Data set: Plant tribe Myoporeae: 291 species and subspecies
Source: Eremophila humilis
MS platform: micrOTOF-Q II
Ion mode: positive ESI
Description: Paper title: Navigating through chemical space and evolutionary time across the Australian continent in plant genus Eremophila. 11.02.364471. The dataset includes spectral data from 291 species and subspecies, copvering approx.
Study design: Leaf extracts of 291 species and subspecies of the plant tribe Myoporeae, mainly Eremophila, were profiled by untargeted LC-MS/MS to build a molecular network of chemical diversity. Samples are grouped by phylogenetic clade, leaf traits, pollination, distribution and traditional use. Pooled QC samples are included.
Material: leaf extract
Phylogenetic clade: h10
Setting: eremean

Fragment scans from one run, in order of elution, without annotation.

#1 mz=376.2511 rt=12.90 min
10-100% at m/z 209.1266,275.1732,292.2019,293.1876,302.1873,303.1970,358.2481.
0-10% at m/z 125.0692,126.0634,210.1274,218.1268,219.1187,274.1927,294.1985.

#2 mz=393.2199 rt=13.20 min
10-100% at m/z 133.0996,201.1263,376.2589,377.2595.
0-10% at m/z 81.0784,95.0516,161.1244,173.1355,191.1463,203.1449,219.1435,297.1721,378.2921.

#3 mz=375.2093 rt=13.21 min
10-100% at m/z 83.0491,95.0482,119.0836,133.1008,163.1516,175.1499,191.1425,192.1579,201.1279,202.1335,292.2064,293.1897,302.1857,315.1953.

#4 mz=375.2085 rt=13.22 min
10-100% at m/z 67.0548,83.0489,95.0499,113.0942,133.1003,173.1303,175.1488,177.1329,191.1424,201.1284,269.1849,302.1861,315.1955,315.2551.

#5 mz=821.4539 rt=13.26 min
10-100% at m/z 113.0961,205.1555,297.1740,298.1783,309.1742,315.1927,316.2006,333.2057,334.1994,357.2037,375.2144,376.2199,393.2248,394.2224.

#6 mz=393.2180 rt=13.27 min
10-100% at m/z 95.0489,119.0851,133.1016,175.1473,191.1434,192.1481,201.1255,209.1503,219.1348,251.1626,255.1628,297.1697,376.2572,377.2491.

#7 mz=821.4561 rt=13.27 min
10-100% at m/z 113.0959,297.1717,298.1790,309.1726,315.1922,333.2024,375.2159,376.2162,393.2265,394.2273.
0-10% at m/z 175.1465,201.1296,203.1404,357.2008.

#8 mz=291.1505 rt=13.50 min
10-100% at m/z 69.0698,81.0698,85.0649,91.0544,93.0698,105.0700,117.0699,119.0855,131.0836,143.0860,145.1006,149.0611,157.1037,185.1300.

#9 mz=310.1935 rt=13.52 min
10-100% at m/z 81.0692,95.0852,105.0699,109.1015,131.0872,133.1019,135.1169,145.1001,159.0780,173.0962,177.0913,187.1482,215.1411,233.1536.

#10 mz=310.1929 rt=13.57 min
10-100% at m/z 81.0705,95.0851,109.1003,119.0853,131.0862,133.0998,135.1160,145.0995,151.0776,159.0793,173.0961,177.0926,215.1425,233.1563.

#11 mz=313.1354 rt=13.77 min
10-100% at m/z 69.0698,83.0141,95.0857,159.0450,173.0629,213.0533,217.0492,218.0538,229.0848,231.0637,243.0643,253.1178,257.0854,295.1280.

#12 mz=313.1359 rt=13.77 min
10-100% at m/z 69.0688,83.0115,95.0875,159.0436,173.0605,213.0534,217.0486,227.0671,231.0615,239.0730,243.0609,253.1247,257.0814,313.1398.

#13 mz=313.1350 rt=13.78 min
10-100% at m/z 69.0692,83.0118,95.0852,159.0447,173.0609,213.0544,217.0505,218.0553,227.0721,231.0641,239.0714,243.0672,257.0797,295.1265.

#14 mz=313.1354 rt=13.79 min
10-100% at m/z 69.0715,83.0123,95.0850,159.0459,173.0613,213.0543,217.0490,227.0636,229.0836,231.0666,239.0724,243.0641,253.1184,257.0790.

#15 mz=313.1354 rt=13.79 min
10-100% at m/z 69.0699,83.0123,95.0863,159.0437,173.0580,213.0556,217.0500,229.0830,231.0649,239.0708,243.0639,253.1225,257.0779,295.1303.

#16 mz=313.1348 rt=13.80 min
10-100% at m/z 69.0688,83.0125,95.0868,159.0439,173.0611,213.0546,217.0492,218.0528,231.0663,239.0718,243.0638,253.1243,257.0768,295.1314.

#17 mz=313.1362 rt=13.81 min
10-100% at m/z 69.0696,83.0114,95.0852,159.0453,173.0585,213.0520,215.0688,217.0501,227.0697,231.0658,239.0715,243.0670,253.1213,257.0791.

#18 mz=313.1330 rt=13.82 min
10-100% at m/z 69.0695,83.0137,95.0835,159.0450,173.0611,213.0543,217.0512,218.0514,227.0730,231.0628,243.0638,253.1279,257.0837,295.1322.

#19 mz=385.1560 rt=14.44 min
10-100% at m/z 213.0514,213.0959,215.0710,227.0695,227.1029,241.0868,243.0682,251.1442,279.1372,297.1489,325.1426,326.1523,343.1496.
0-10% at m/z 95.0913.

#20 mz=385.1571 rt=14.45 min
10-100% at m/z 95.0858,215.0734,241.0867,243.0637,251.1394,279.1343,297.1488,325.1409,326.1461,343.1509.
0-10% at m/z 213.0888,227.0984,298.1466,344.1602.

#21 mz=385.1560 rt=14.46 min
10-100% at m/z 95.0857,199.0794,215.0683,241.0516,241.0793,243.0612,251.1485,269.1586,279.1373,297.1454,298.1450,325.1433,326.1494,343.1520.

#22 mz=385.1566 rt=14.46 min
10-100% at m/z 95.0861,213.0854,215.0700,241.0887,243.0639,251.1411,279.1324,297.1501,298.1446,325.1439,326.1472,343.1462.
0-10% at m/z 227.0706,227.1125.

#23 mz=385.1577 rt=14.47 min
10-100% at m/z 95.0843,213.0579,215.0676,243.0659,251.1403,279.1398,297.1469,325.1429,326.1489,343.1483.
0-10% at m/z 213.0836,227.1060,280.1426,315.1467.

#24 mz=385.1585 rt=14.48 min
10-100% at m/z 95.0859,215.0704,241.0787,243.0655,251.1412,279.1410,297.1469,325.1412,326.1467.
0-10% at m/z 199.0738,213.0859,227.0969,298.1524,343.1453.

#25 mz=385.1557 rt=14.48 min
10-100% at m/z 95.0857,215.0706,227.0701,227.1113,241.0832,243.0631,251.1436,279.1359,297.1485,325.1429,326.1423,343.1560.
0-10% at m/z 83.0857,298.1531.

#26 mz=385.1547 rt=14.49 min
10-100% at m/z 95.0847,213.0534,215.0679,227.1112,241.0791,251.1423,269.1526,279.1378,297.1489,325.1433,326.1557,343.1471.
0-10% at m/z 216.0751,243.0647.

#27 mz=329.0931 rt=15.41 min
10-100% at m/z 314.0795,315.0862.
0-10% at m/z 193.1169.

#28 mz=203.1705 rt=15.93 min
10-100% at m/z 67.0542,69.0697,79.0562,81.0699,91.0562,93.0700,95.0849,105.0697,109.1017,119.0851,121.0993,133.1005,147.1160,161.1371.

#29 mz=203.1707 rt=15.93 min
10-100% at m/z 67.0545,79.0537,81.0703,91.0533,93.0697,95.0876,105.0697,107.0851,109.0998,119.0851,133.1038,145.1016,147.1162,161.1346.

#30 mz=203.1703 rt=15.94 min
10-100% at m/z 67.0540,79.0558,81.0689,91.0543,93.0713,95.0852,105.0697,107.0852,109.0993,119.0853,121.0997,133.1014,147.1171,161.1328.

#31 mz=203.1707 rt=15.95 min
10-100% at m/z 67.0542,69.0688,79.0532,81.0691,91.0541,93.0699,95.0855,105.0698,107.0854,119.0857,121.1008,133.1018,147.1170,161.1305.

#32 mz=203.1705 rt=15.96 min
10-100% at m/z 67.0542,79.0549,81.0704,91.0543,93.0700,95.0860,105.0701,107.0864,109.1015,119.0860,133.1019,145.1008,147.1176,161.1328.

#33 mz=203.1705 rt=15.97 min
10-100% at m/z 67.0542,79.0542,81.0691,91.0546,93.0694,95.0849,105.0705,107.0847,109.1012,119.0862,133.1015,145.1001,147.1166,161.1317.

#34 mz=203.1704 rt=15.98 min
10-100% at m/z 67.0537,69.0694,79.0538,81.0699,91.0540,93.0694,95.0848,105.0698,107.0849,109.1020,119.0853,121.0997,133.1015,147.1169.

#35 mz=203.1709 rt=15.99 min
10-100% at m/z 67.0546,79.0545,81.0707,91.0534,93.0694,95.0859,105.0699,107.0853,109.1013,119.0854,121.1002,133.1012,147.1178,161.1313.

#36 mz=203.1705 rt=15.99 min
10-100% at m/z 67.0536,79.0527,81.0705,91.0540,93.0708,95.0851,105.0698,107.0852,109.1018,119.0853,121.1029,133.1016,147.1165,161.1314.

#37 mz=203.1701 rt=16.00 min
10-100% at m/z 67.0540,79.0532,81.0700,91.0536,93.0681,95.0851,105.0703,107.0856,109.1017,119.0850,121.1006,133.1008,145.1019,147.1176.

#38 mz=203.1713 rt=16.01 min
10-100% at m/z 67.0533,79.0533,81.0685,91.0537,93.0699,95.0858,105.0700,107.0846,109.1008,119.0864,133.1015,145.0993,147.1165,161.1323.

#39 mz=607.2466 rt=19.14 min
10-100% at m/z 607.2504.
0-10% at m/z 147.0793,163.0821.

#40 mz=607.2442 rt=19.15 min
10-100% at m/z 607.2516.
0-10% at m/z 547.2228,547.2967.

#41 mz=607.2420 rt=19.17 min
10-100% at m/z 418.1696,547.2231,579.2681,580.2437.

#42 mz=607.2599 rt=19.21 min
10-100% at m/z 607.2551.
0-10% at m/z 547.2346,548.2313,587.8720.

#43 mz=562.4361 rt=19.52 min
10-100% at m/z 134.0814,165.0904,166.0933.
0-10% at m/z 134.1579,189.0932,189.1275,242.2449,429.4075.

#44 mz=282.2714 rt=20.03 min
10-100% at m/z 69.0689,71.0851,81.0697,83.0851,85.1001,86.0606,93.0695,95.0847,97.1021,100.0760,111.0791,114.0920,121.1008,135.1163.

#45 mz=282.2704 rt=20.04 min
10-100% at m/z 69.0688,71.0854,81.0688,83.0855,86.0572,93.0691,95.0837,97.0628,97.0996,100.0746,107.0856,111.0803,114.0928,135.1162.

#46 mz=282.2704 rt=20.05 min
10-100% at m/z 69.0698,71.0844,81.0695,83.0864,86.0593,97.0652,97.1001,100.0743,107.0853,109.1003,111.0810,114.0902,121.1007,135.1146.

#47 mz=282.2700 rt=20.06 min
10-100% at m/z 69.0697,71.0854,81.0697,83.0855,86.0591,93.0707,95.0845,97.0647,97.1019,100.0767,111.1141,114.0897,121.1002,135.1168.

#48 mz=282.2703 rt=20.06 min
10-100% at m/z 69.0694,71.0848,81.0692,83.0848,95.0855,97.0637,97.1016,100.0756,107.0864,109.1017,111.0829,111.1159,114.0900,121.1007.

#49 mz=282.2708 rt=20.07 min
10-100% at m/z 69.0695,71.0864,81.0696,83.0848,85.1021,86.0587,93.0713,95.0853,97.1005,100.0755,111.1165,114.0921,121.1001,135.1166.

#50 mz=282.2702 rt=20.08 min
10-100% at m/z 69.0693,71.0838,81.0696,83.0845,86.0595,93.0700,95.0855,97.0647,97.1000,100.0758,109.0988,111.0803,114.0903,135.1141.

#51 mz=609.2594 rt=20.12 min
10-100% at m/z 503.2186,591.2457,591.3023,607.3756.

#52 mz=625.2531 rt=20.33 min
10-100% at m/z 109.0917,138.0425,247.1988,466.2864,538.2592,539.2883,565.2957,566.2599,581.2936,607.2497.

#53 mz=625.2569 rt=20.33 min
10-100% at m/z 435.2744,538.2396,539.2592,565.2465,608.2520.

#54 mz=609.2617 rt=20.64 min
10-100% at m/z 591.2494,609.2705.
0-10% at m/z 592.2328,607.4748.

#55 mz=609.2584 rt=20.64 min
10-100% at m/z 531.2239,549.1743,549.2269,591.2608,592.2518.

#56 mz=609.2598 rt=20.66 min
10-100% at m/z 591.2703,609.2675.
0-10% at m/z 203.1764,459.2580,531.2533,559.2476,560.2360,577.2828,592.2643,592.3716.

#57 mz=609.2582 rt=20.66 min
10-100% at m/z 591.2523,609.2673.
0-10% at m/z 459.2425,532.2538,550.2531,559.2397,592.2601.

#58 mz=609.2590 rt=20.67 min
10-100% at m/z 591.2553,609.2676.
0-10% at m/z 531.2264,550.2513,559.2332,591.3427,592.2598.

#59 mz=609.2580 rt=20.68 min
10-100% at m/z 531.2620,559.2192,591.2613,591.4277,592.2571.

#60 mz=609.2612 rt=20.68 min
10-100% at m/z 591.2609,609.2671.
0-10% at m/z 420.2403,531.2315,532.2686,549.2505,551.2609,559.2457,577.2350,592.2563,593.2659.

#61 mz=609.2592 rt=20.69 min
10-100% at m/z 591.2558,609.2665.
0-10% at m/z 121.1016,258.2336,523.1927,531.2394,549.3176,559.2358,591.5048,592.2616,592.4283,593.2629.

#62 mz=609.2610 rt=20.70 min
10-100% at m/z 591.2567,609.2695.
0-10% at m/z 531.2401,532.2397,549.2506,560.1982,577.3066,592.2707,593.2570.

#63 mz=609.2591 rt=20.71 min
10-100% at m/z 591.2570,609.2667.
0-10% at m/z 510.2812,531.2382,549.2269,559.2300,592.2521.

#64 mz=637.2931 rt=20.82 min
10-100% at m/z 525.1860,581.2370,582.2410,637.3018.
0-10% at m/z 243.1347,337.0359,583.2568.

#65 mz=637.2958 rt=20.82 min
10-100% at m/z 525.1669,581.2430,582.2460.
0-10% at m/z 393.0849,583.2358.

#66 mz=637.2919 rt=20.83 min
10-100% at m/z 525.1660,581.2390,582.2510.
0-10% at m/z 147.1714,151.1111,393.0840,394.0903,526.1633.

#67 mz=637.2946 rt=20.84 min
10-100% at m/z 581.2396,582.2546,637.3013.
0-10% at m/z 393.0896,525.1723,526.1780,526.2415,581.5810,583.2440.

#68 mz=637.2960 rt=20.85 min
10-100% at m/z 581.2430,582.2409,637.3047.
0-10% at m/z 163.0392,293.2499,337.0215,393.0818,525.1680,526.1880,583.2382,613.6191.

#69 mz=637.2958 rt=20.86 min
10-100% at m/z 581.2405,582.2361,637.3052.
0-10% at m/z 147.1187,393.1094,449.1528,525.1887,526.1757,581.4432,583.2513.

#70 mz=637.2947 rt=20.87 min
10-100% at m/z 581.2399,582.2437,637.3031.
0-10% at m/z 393.0843,393.1449,525.1829,581.4465,583.2405.

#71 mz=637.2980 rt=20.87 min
10-100% at m/z 581.2437,582.2334,637.3024.
0-10% at m/z 337.0253,363.7762,393.0710,405.2422,525.1817,581.3842,581.5445,583.2467.

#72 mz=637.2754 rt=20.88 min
10-100% at m/z 525.1818,581.2356,582.2379.
0-10% at m/z 337.0175,393.0854,469.1849,526.1901,581.4566,582.3834,583.2605,584.2528.

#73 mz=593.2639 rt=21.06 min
10-100% at m/z 576.0286,591.2603.

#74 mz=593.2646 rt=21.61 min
10-100% at m/z 264.1569,288.7574.

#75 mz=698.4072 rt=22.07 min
10-100% at m/z 191.1416,192.1507,508.2815.
0-10% at m/z 452.2182,642.3373,680.2551,698.4169.

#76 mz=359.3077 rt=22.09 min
10-100% at m/z 67.0532,69.0673,71.0847,81.0703,83.0842,85.0997,95.0855,97.1014,109.1009,111.1145,113.1294,123.1154,267.2706,341.3000.

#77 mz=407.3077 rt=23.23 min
10-100% at m/z 107.0843,133.1009,135.1163,161.0977,179.1063,180.1091,197.1181,229.2086.
0-10% at m/z 91.0595,93.0694,95.0963,121.0611,151.1104,162.0981.

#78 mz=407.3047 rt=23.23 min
10-100% at m/z 107.0844,133.0998,135.1143,161.0967,179.1063,180.1071.
0-10% at m/z 91.0511,93.0688,121.0674,136.1175,162.0995.

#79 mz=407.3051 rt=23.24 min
10-100% at m/z 107.0858,133.1005,135.1174,161.0946,179.1055,180.1075.
0-10% at m/z 93.0683,121.0643,137.1230,151.1084,162.0963,197.1163.

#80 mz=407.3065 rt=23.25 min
10-100% at m/z 107.0857,133.1030,135.1174,161.0956,179.1044.
0-10% at m/z 93.0737,119.0531,121.0652,134.1112,137.0569,151.1216,162.0996,180.1077,197.1234.

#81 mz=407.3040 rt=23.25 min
10-100% at m/z 93.0695,107.0844,133.0997,135.1130,161.0987,179.1051,180.1121.
0-10% at m/z 95.0584,119.0898,121.0621,123.0482,151.1116,162.0989,197.1097.

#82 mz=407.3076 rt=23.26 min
10-100% at m/z 93.0700,107.0851,133.0990,135.1160,161.0950,179.1062,180.1107.
0-10% at m/z 91.0961,109.1001,119.0854,121.0642,136.1145,137.0647,137.0977.

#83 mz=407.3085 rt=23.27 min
10-100% at m/z 107.0845,133.1007,135.1172,161.0958,179.1067,180.1116.
0-10% at m/z 93.0714,94.0693,109.0623,109.1004,121.0657,134.1019,151.1108,197.1147.

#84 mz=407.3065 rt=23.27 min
10-100% at m/z 93.0694,107.0862,133.1048,135.1164,161.0945,179.1073,180.1089.
0-10% at m/z 105.0713,121.0639,135.1487,136.1201,137.0972,181.1144,197.1224.

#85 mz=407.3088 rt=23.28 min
10-100% at m/z 93.0667,107.0862,133.1004,161.0941,179.1067.
0-10% at m/z 69.0689,97.0970,105.0695,108.0885,121.0680,123.1296,135.1184,137.0645,180.1124.

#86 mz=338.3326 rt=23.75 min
10-100% at m/z 69.0683,71.0838,81.0697,83.0849,95.0839,97.0639,97.1013,100.0759,109.1017,111.1161,114.0919,121.1022,128.1051,135.1166.

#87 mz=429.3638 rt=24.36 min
10-100% at m/z 81.0684,85.1005,95.0836,97.9586,121.0167,121.0988,149.1318,157.1008,175.1078,243.2056,253.2211,271.2056,411.3591,412.3695.

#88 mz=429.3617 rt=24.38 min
10-100% at m/z 81.0700,95.0871,109.0998,121.0590,123.1151,137.1304,137.1562,175.1141,229.1478,370.3618,393.3552,394.3430,411.3519,413.3784.

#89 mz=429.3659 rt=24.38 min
10-100% at m/z 393.3489,411.3581,429.3694.
0-10% at m/z 81.0710,95.0858,97.1013,109.0982,123.1182,137.1326,145.0984,175.1143,213.1586,217.1481,331.2791.

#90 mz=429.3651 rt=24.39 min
10-100% at m/z 95.0863,411.3587,429.3688.
0-10% at m/z 69.0702,71.0897,81.0663,85.1026,123.1136,155.1133,161.0944,175.1119,393.3475,394.3385,412.3805.

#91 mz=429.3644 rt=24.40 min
10-100% at m/z 159.1114,393.3543,411.3583,429.3650.
0-10% at m/z 69.0707,81.0678,93.0745,95.0853,105.0660,107.0847,109.1024,161.1007,175.1168,411.4295.

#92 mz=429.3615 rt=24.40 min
10-100% at m/z 81.0697,93.0678,97.1011,109.1003,161.1356,175.1095,177.1272,229.1573,257.1875,331.2915,393.3410,393.3817,411.3589,412.3629.

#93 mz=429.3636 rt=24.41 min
10-100% at m/z 95.0816,429.3679.
0-10% at m/z 81.0699,83.0841,85.0989,107.0538,121.0956,133.1013,149.1294,157.0923,187.1202,253.1830,393.3493,411.3617.

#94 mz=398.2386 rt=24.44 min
10-100% at m/z 398.2389.
